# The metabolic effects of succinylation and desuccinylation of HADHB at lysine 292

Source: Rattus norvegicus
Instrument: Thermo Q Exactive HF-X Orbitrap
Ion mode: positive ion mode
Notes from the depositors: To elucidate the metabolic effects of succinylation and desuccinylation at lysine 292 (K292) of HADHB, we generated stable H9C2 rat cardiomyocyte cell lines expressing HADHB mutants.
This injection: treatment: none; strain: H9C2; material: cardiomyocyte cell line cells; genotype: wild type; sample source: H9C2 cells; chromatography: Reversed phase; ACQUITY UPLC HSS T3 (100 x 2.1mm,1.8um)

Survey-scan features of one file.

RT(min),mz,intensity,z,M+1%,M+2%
7.34,753.4781,2.6e6,-,-,-
7.34,560.4135,2.3e6,-,-,-
7.34,516.3915,2.1e6,-,-,-
7.34,472.3647,1.8e6,-,-,-
7.34,565.3689,9.3e5,-,-,-
7.35,693.4745,9.8e6,1,37,-
7.35,709.4488,5.1e6,1,40,15
7.35,737.4980,3.9e6,1,34,-
7.35,774.6083,1.5e6,-,-,-
7.36,665.4201,8.4e6,1,36,16
7.38,584.4765,6.0e6,1,35,-
7.38,628.5011,2.7e6,1,35,-
7.38,570.4596,2.0e6,1,29,-
7.38,139.1066,1.4e6,-,-,-
7.38,358.3682,1.0e6,-,-,-
7.38,139.1132,9.1e5,-,-,-
7.39,540.4495,7.9e6,1,31,-
7.39,526.4300,3.2e6,1,34,-
7.39,539.4179,2.0e6,-,-,-
7.39,128.1005,2.0e6,-,-,-
7.39,128.1066,1.2e6,-,-,-
7.39,129.3392,9.2e5,-,-,-
7.40,495.3868,4.4e6,-,-,-
7.40,336.3112,3.4e6,-,-,-
7.40,117.0942,1.1e6,-,-,-
7.41,451.3644,9.7e6,1,25,-
7.41,496.4197,8.5e6,1,28,-
7.41,401.2625,4.4e6,1,17,-
7.41,341.2653,2.3e6,1,22,-
7.41,319.2853,2.2e6,1,19,-
7.41,284.3318,1.1e6,-,-,-
7.41,357.2389,9.1e5,-,-,-
7.43,445.2899,1.0e7,1,23,15
7.43,452.3963,7.4e6,1,27,-
7.43,408.3682,3.2e6,1,32,-
7.43,438.3774,2.1e6,1,32,-
7.43,394.3524,1.1e6,-,-,-
7.43,428.3737,9.7e5,-,-,-
7.44,777.5673,6.2e6,1,44,13
7.44,547.3804,2.4e6,1,42,-
7.44,431.3923,9.0e5,-,-,-
7.45,459.3267,6.3e6,1,30,-
7.45,503.3503,4.9e6,-,-,-
7.45,519.3284,1.9e6,-,-,-
7.45,563.3522,1.3e6,-,-,-
7.46,772.6117,9.0e6,1,46,15
7.46,475.3058,1.6e6,-,-,-
7.46,524.3690,1.2e6,-,-,-
7.48,793.5392,1.8e6,1,45,-
7.49,766.5732,1.1e6,-,-,-
7.50,774.6089,1.2e6,-,-,-
7.53,834.6068,2.6e6,1,46,-
7.53,749.5209,2.5e6,1,54,-
7.53,839.5717,8.9e5,1,40,-
7.54,728.5919,1.1e7,1,48,11
7.54,790.5876,5.3e6,1,50,19
7.54,751.5180,5.0e6,1,43,-
7.54,767.4946,2.9e6,-,-,-
7.54,795.5378,2.3e6,-,-,-
7.54,811.5164,1.5e6,1,51,-
7.54,768.4874,1.2e6,-,-,-
7.55,707.4949,8.6e6,1,38,-
7.55,723.4677,5.1e6,1,35,14
7.55,124.0868,4.4e6,-,-,-
7.55,704.5234,1.9e6,-,-,-
7.57,679.4398,7.4e6,1,37,16
7.57,686.5395,1.5e6,1,44,-
7.58,635.4162,1.1e7,1,33,15
7.58,642.5174,2.5e6,1,48,-
7.58,584.4746,1.9e6,1,41,-
7.58,628.5007,1.0e6,1,45,-
7.59,598.4896,4.6e6,1,33,-
7.59,142.6103,1.0e6,-,-,-
7.59,553.4305,9.8e5,-,-,-
7.60,554.4669,4.5e6,1,32,-
7.60,509.4019,1.8e6,-,-,-
7.60,446.4130,1.0e6,1,25,-
7.63,730.5952,9.0e5,-,-,-
7.64,605.4250,3.4e6,1,38,-
7.64,621.3984,1.3e6,1,36,-
7.65,561.3977,9.8e6,1,32,-
7.65,503.3342,3.6e6,1,32,-
7.65,510.4359,2.7e6,1,28,-
7.65,465.3786,2.1e6,1,24,-
7.67,385.2934,5.1e6,1,23,4
7.67,124.0868,3.7e6,-,-,-
7.67,496.4190,3.0e6,1,28,-
7.67,577.3741,3.0e6,1,34,12
7.67,394.3523,1.1e6,-,-,-
7.68,438.3774,6.7e6,1,23,-
7.68,443.3357,6.6e6,1,24,-
7.68,380.3364,6.3e6,1,20,4
7.68,533.3439,4.6e6,1,27,11
7.68,489.3177,4.0e6,-,-,-
7.68,363.3091,3.8e6,1,23,-
7.68,407.3378,3.3e6,1,21,-
7.68,445.2881,2.4e6,1,28,9
7.68,408.3680,1.9e6,1,24,-
7.68,451.3637,1.8e6,1,21,-
7.68,514.4198,1.2e6,-,-,-
7.68,421.3513,1.1e6,1,44,-
7.68,341.2654,9.2e5,-,-,-
7.68,466.4114,9.0e5,-,-,-
7.69,445.4072,3.3e6,-,-,-
7.69,452.3960,2.9e6,1,28,-
7.69,333.2993,1.0e6,1,20,-
7.69,350.3274,9.2e5,-,-,-
7.70,355.2820,1.6e6,1,21,-
7.72,786.6055,3.6e6,-,-,-
7.72,401.2872,2.7e6,1,25,-
7.73,396.3313,2.0e6,-,-,-
7.75,703.5761,3.9e6,-,-,-
7.75,124.0868,3.8e6,-,-,-
7.75,786.5943,3.4e6,-,-,-
7.75,892.6529,9.8e5,1,53,15
7.75,919.7079,9.1e5,1,32,-
7.77,848.6289,2.2e6,1,52,16
7.78,825.5314,1.4e6,1,49,22
7.79,765.5342,5.1e6,-,-,-
7.79,804.6024,4.8e6,1,47,11
7.79,781.4994,2.6e6,1,29,-
7.80,737.4759,4.6e6,1,42,18
7.80,918.7057,1.5e6,-,-,-
7.80,744.5853,1.1e6,1,48,-
7.82,693.4553,8.2e6,1,41,15
7.82,700.5581,2.1e6,1,53,-
7.83,124.0868,9.9e6,-,-,-
7.84,656.5280,3.5e6,1,37,-
7.84,642.5163,1.3e6,1,48,-
7.85,612.5073,4.0e6,1,34,-
7.85,598.4891,2.1e6,1,31,-
7.85,567.4432,9.0e5,-,-,-
7.87,874.6774,2.4e6,1,59,15
7.87,875.6917,1.0e6,-,-,-
7.89,619.4402,5.6e6,-,-,-
7.90,547.3589,2.3e6,1,32,-
7.90,568.4759,2.3e6,1,29,-
7.90,499.3579,1.4e6,1,25,-
7.90,554.4646,1.3e6,1,42,-
7.92,561.3760,8.0e6,1,30,13
7.92,879.6409,3.2e6,1,50,16
7.94,487.3601,7.3e6,1,28,-
7.94,445.3118,1.0e6,-,-,-
7.96,517.3486,3.8e6,1,31,10
7.96,457.3479,1.8e6,1,23,-
7.97,524.4528,1.6e6,1,20,-
7.97,443.3356,1.1e6,1,26,-
7.97,479.3932,9.8e5,1,21,-
7.98,413.3249,1.4e6,1,25,-
7.98,759.5671,8.9e5,-,-,-
8.01,835.6162,4.0e6,1,49,15
8.01,830.6598,2.0e6,1,49,15
8.01,851.5819,9.7e5,1,59,28
8.02,83.0610,3.6e6,-,-,-
8.02,113.0712,1.1e6,-,-,-
8.04,862.6404,1.5e6,1,53,16
8.04,867.5981,1.4e6,1,44,14
8.06,818.6243,3.0e6,1,43,14
8.06,839.5463,1.3e6,1,46,20
8.07,823.5745,2.8e6,1,49,13
8.08,779.5492,6.3e6,1,46,14
8.08,774.5966,4.5e6,1,42,11
8.08,795.5265,2.0e6,1,47,21
8.11,730.5711,8.2e6,1,39,-
8.11,751.4960,3.4e6,1,39,15
8.13,707.4677,5.6e6,1,38,17
8.13,677.4787,1.8e6,-,-,-
8.13,714.5697,1.1e6,1,38,-
8.16,140.0819,1.1e7,-,-,-
8.16,113.0711,9.4e6,-,-,-
8.16,663.4434,6.4e6,1,40,16
8.16,83.0609,6.4e6,-,-,-
8.16,150.1027,3.5e6,-,-,-
8.16,88.0762,2.9e6,-,-,-
8.16,335.2800,2.9e6,-,-,-
8.16,114.0664,2.6e6,-,-,-
8.16,163.0982,1.9e6,-,-,-
8.16,95.0608,1.7e6,-,-,-
8.16,379.3067,1.7e6,-,-,-
8.16,122.0719,1.6e6,-,-,-
8.16,284.2952,1.5e6,-,-,-
8.16,670.5450,1.5e6,1,40,-
8.16,94.0658,1.1e6,-,-,-
8.16,656.5273,1.0e6,1,29,-
8.16,89.0713,9.4e5,-,-,-
8.22,545.4048,3.3e6,1,33,6
8.23,619.4156,4.5e6,1,33,12
8.23,626.5184,1.1e6,1,37,-
8.26,124.0868,9.3e6,1,6,-
8.28,791.5794,4.6e6,1,48,-
8.28,808.5738,1.3e6,-,-,-
8.30,575.3903,3.1e6,1,32,12
8.30,807.5608,1.3e6,-,-,-
8.30,787.6301,1.3e6,-,-,-
8.30,582.4949,1.2e6,1,31,-
8.31,554.4645,1.1e7,1,27,8
8.32,83.0610,1.4e6,-,-,-
8.35,786.6213,2.8e6,-,-,-
8.37,920.6812,9.9e5,1,57,19
8.39,124.0868,6.6e6,1,8,-
